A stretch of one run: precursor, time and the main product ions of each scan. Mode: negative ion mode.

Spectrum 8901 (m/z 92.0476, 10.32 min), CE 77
>50%: 92.0477 | 15-50%: 65.0148 | <15%: 46.7622 46.8479 47.7716 53.7239 57.2571 66.1071 66.5898 66.8230

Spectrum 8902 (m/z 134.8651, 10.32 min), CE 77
>50%: 134.8655 | <15%: 89.0339 123.0845

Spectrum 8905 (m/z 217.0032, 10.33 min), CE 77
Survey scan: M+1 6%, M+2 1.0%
>50%: 59.0139 | 15-50%: 174.9930 | <15%: 132.9814 208.2636 217.0037

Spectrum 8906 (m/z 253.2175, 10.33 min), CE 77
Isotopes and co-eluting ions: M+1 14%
>50%: 253.2171 | <15%: 51.2788

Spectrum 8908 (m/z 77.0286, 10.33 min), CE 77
>50%: 77.0288 | <15%: 41.6957 47.6033 54.9958

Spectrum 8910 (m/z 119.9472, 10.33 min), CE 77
>50%: 61.9885 | <15%: 40.9084 51.1156 58.8520 62.5534 95.6870

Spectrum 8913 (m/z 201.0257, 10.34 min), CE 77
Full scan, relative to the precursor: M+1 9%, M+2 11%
>50%: 59.0139 | <15%: 157.0365 201.0263

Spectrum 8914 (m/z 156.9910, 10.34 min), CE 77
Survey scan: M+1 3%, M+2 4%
>50%: 59.0140 | <15%: 46.6381 47.4494 52.7261 57.4925

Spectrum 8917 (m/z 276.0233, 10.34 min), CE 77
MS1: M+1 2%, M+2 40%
>50%: 168.9934 171.0090 185.0242 | 15-50%: 226.9976 229.0140

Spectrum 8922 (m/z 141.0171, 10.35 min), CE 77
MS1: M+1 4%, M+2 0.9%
>50%: 59.0139

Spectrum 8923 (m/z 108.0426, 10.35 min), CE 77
>50%: 77.0286 | 15-50%: 108.0428 | <15%: 44.1056 71.1442

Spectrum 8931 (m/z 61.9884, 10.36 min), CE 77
>50%: 61.9885 | <15%: 45.9935

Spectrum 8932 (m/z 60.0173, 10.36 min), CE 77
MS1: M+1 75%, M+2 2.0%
>50%: 60.0173

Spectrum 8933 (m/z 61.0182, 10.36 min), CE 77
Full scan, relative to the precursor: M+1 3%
>50%: 61.0182

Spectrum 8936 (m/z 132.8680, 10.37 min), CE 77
>50%: 132.8681 | <15%: 49.1044 89.0642 96.7061 108.5540

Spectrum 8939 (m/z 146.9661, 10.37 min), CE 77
>50%: 61.9885 | <15%: 45.9935

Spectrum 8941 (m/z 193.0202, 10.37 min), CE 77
>50%: 61.9884 | <15%: 53.3117 53.3970 53.5474 53.7523 65.9424 109.7353 114.2684

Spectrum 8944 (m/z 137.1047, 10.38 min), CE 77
>50%: 137.1047 | <15%: 94.9807 107.9378 119.9901 125.1348 126.8758

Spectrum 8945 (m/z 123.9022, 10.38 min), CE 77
>50%: 123.9022 | <15%: 56.7484 63.1998

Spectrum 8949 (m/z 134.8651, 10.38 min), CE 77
>50%: 134.8656 | <15%: 91.0327 91.8756

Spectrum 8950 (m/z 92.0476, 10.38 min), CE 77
>50%: 92.0475 | 15-50%: 65.0148 | <15%: 81.9294

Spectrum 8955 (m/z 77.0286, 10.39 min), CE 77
>50%: 77.0286 | <15%: 53.7116 54.2645 55.6406 57.0278 65.8896 67.2434

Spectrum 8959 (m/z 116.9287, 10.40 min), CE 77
>50%: 116.9287 | 15-50%: 99.9258 | <15%: 59.0143 74.9835

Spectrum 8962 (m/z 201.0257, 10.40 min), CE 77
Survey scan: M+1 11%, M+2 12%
>50%: 59.0139 | <15%: 157.0366 201.0254

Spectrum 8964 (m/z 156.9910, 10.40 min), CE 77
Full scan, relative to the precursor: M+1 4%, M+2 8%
>50%: 59.0140 | <15%: 44.6551 119.1666

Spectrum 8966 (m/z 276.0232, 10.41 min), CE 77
>50%: 168.9933 171.0097 | 15-50%: 185.0246 196.9995 229.0134 231.0318

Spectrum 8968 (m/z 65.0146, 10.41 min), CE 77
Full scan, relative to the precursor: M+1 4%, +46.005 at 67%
>50%: 65.0146 | <15%: 46.1899

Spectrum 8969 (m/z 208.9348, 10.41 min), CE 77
>50%: 58.1676 65.4032 67.0967 92.3759 131.0948 193.0372

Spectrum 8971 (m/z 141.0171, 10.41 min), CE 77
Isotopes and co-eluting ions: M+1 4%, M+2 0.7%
>50%: 59.0139

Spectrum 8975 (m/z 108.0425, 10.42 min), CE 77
>50%: 77.0286 | 15-50%: 108.0427 | <15%: 48.4340 58.9607 84.2935

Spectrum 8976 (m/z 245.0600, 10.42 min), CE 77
>50%: 61.9885 160.0822 | <15%: 70.4681 86.8063 86.8226 87.0318 94.4062 95.7128 149.6193 165.4891

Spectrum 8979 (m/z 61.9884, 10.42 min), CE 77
>50%: 61.9885 | <15%: 45.9935

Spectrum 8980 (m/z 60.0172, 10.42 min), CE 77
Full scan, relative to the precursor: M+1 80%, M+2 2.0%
>50%: 60.0173

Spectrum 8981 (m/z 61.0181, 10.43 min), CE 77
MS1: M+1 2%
>50%: 61.0181

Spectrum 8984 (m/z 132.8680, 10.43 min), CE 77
>50%: 132.8680 | <15%: 44.2830 88.2759 99.6046

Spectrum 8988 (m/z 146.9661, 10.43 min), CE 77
>50%: 61.9885 | <15%: 45.9935

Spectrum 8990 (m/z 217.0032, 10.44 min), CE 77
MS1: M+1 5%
>50%: 59.0139 | 15-50%: 174.9923 | <15%: 57.9279 217.0042

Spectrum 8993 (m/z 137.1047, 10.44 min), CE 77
>50%: 137.1045 | <15%: 63.9762 75.9930

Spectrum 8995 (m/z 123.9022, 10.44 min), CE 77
>50%: 123.9021 | <15%: 57.9890 82.0414

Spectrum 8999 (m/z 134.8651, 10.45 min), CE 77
>50%: 134.8655 | <15%: 99.9257

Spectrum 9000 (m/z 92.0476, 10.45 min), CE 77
>50%: 92.0476 | 15-50%: 65.0147 72.7488

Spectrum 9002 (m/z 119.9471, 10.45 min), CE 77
>50%: 61.9885 | <15%: 60.3720 62.5274 71.3399 72.7311 86.1726 88.3592 108.7182 112.5809

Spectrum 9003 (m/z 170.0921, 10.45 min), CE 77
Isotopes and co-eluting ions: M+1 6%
>50%: 48.2311 52.7361 58.1431 65.0763 153.0658

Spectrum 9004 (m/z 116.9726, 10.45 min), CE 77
>50%: 99.9261 | 15-50%: 73.0297 106.1182

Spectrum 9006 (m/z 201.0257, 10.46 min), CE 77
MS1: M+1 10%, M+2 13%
>50%: 59.0139 | <15%: 157.0362 201.0260

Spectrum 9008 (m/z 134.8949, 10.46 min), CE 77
>50%: 134.8944 | <15%: 52.0449 56.9557 71.0658 94.0879 99.9265

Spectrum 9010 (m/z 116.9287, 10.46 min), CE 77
>50%: 116.9287 | 15-50%: 99.9259 | <15%: 58.8987 66.0755 73.0297

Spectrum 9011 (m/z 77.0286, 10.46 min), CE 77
>50%: 77.0286

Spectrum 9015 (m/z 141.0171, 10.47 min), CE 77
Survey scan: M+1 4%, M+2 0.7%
>50%: 59.0139

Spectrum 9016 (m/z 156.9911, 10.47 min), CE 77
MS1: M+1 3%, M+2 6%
>50%: 59.0139 | <15%: 63.5304 150.1332

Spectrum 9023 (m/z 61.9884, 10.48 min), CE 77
>50%: 61.9885 | <15%: 45.9935

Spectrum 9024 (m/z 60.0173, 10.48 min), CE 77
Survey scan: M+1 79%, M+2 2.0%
>50%: 60.0173

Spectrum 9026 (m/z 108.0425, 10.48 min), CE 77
>50%: 77.0286 | 15-50%: 108.0429 | <15%: 40.7718 44.5516 52.9043

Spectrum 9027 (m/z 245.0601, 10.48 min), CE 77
>50%: 160.0825 | 15-50%: 61.9885 | <15%: 62.3342 63.6996 83.2518 84.9811

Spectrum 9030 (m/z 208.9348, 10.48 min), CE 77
>50%: 47.0655 51.0175 52.9798 121.8692 200.1093

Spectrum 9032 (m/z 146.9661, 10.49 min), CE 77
>50%: 61.9885 | <15%: 45.9935

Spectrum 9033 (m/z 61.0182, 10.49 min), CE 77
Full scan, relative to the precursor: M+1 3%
>50%: 61.0182

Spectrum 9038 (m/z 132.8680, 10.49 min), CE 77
>50%: 132.8681 | <15%: 56.9511

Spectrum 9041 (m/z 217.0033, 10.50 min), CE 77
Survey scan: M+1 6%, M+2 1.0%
>50%: 59.0139 | 15-50%: 174.9925 | <15%: 217.0029

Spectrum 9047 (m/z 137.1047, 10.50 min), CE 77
>50%: 137.1047 | <15%: 94.9812 123.0969

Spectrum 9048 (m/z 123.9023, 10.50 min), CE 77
>50%: 123.9023 | <15%: 44.5139 47.2540 47.4887 69.6330 83.4541 89.2890

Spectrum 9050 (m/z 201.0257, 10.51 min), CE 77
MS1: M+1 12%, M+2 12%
>50%: 59.0139 | <15%: 157.0358 201.0256

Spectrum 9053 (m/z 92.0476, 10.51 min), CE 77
>50%: 92.0475 | 15-50%: 65.0146 | <15%: 44.2375 65.1832

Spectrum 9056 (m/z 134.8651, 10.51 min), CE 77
>50%: 134.8656 | 15-50%: 99.9262 | <15%: 83.9358

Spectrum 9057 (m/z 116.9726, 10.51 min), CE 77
>50%: 99.9258 | <15%: 71.0506 73.0299

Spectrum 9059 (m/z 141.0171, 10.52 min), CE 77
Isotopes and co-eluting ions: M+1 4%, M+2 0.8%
>50%: 59.0139

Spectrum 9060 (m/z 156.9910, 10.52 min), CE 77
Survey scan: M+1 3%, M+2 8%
>50%: 59.0140 | <15%: 40.4976 42.3562 43.4621 55.3988 120.3843 154.7796

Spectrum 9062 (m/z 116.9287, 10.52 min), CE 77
>50%: 116.9288 | 15-50%: 99.9260 | <15%: 59.0139 73.0294

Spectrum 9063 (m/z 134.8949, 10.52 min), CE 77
>50%: 134.8949 | <15%: 99.9260 122.0080

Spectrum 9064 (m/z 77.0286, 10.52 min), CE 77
>50%: 77.0287 | <15%: 62.4849 66.7362 66.8947

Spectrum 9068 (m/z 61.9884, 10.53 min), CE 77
>50%: 61.9885 | <15%: 45.9935

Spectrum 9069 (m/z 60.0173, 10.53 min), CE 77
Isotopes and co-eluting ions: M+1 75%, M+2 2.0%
>50%: 60.0173

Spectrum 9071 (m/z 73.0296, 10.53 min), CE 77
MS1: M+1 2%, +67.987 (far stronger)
>50%: 73.0296 | <15%: 71.4041

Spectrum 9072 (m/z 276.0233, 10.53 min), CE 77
>50%: 168.9933 171.0096 197.0000 229.0138 | 15-50%: 111.9492 185.0248 260.7386

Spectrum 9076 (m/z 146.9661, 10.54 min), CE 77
>50%: 61.9885 | <15%: 45.9935

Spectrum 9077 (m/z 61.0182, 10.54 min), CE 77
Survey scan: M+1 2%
>50%: 61.0182

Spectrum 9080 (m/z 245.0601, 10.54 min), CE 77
>50%: 61.9884 160.0826 | 15-50%: 118.0731 237.8335

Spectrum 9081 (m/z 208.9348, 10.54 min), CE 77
>50%: 51.4015 59.5104 62.2941 63.3113 64.6650 88.3827 152.6095

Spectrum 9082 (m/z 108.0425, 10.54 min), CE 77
>50%: 77.0284 | 15-50%: 67.6767 79.5844 85.0087 85.1853 108.0432 | <15%: 55.2626

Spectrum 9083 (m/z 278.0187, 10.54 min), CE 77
>50%: 63.9591 170.9886 173.0049 221.2659

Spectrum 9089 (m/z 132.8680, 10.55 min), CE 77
>50%: 132.8682 | <15%: 71.0147 117.0569

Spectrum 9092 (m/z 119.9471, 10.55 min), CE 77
>50%: 61.9885 | <15%: 55.4038 58.3832 65.6595 71.7144 91.9452

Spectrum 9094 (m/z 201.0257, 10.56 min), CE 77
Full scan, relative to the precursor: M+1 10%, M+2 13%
>50%: 59.0139 | <15%: 157.0364 201.0260

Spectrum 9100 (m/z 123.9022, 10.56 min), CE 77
>50%: 123.9022 | <15%: 52.1621 79.5104

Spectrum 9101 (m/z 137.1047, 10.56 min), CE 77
>50%: 137.1048 | <15%: 94.9811 99.9263 121.9819

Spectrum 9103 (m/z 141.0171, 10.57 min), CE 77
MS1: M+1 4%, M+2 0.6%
>50%: 59.0139

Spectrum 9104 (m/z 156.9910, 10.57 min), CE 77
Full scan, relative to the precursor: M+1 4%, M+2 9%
>50%: 59.0139

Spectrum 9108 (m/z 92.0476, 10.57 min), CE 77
>50%: 92.0477 | 15-50%: 61.3709 65.0146 | <15%: 74.6505 76.5073

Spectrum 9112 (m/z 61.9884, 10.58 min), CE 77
>50%: 61.9885 | <15%: 45.9935

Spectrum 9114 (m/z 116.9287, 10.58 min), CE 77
>50%: 116.9288 | 15-50%: 99.9260 | <15%: 59.0142 73.0298

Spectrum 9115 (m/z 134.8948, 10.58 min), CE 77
>50%: 134.8948 | <15%: 75.8825 88.9608 99.9260

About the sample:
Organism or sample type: Escherichia coli
Acquired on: Thermo Orbitrap Exploris 240
Dose: 4x MIC
Time: 0 h
Strain: clinical isolate
Material: bacterial cell pellet
Project: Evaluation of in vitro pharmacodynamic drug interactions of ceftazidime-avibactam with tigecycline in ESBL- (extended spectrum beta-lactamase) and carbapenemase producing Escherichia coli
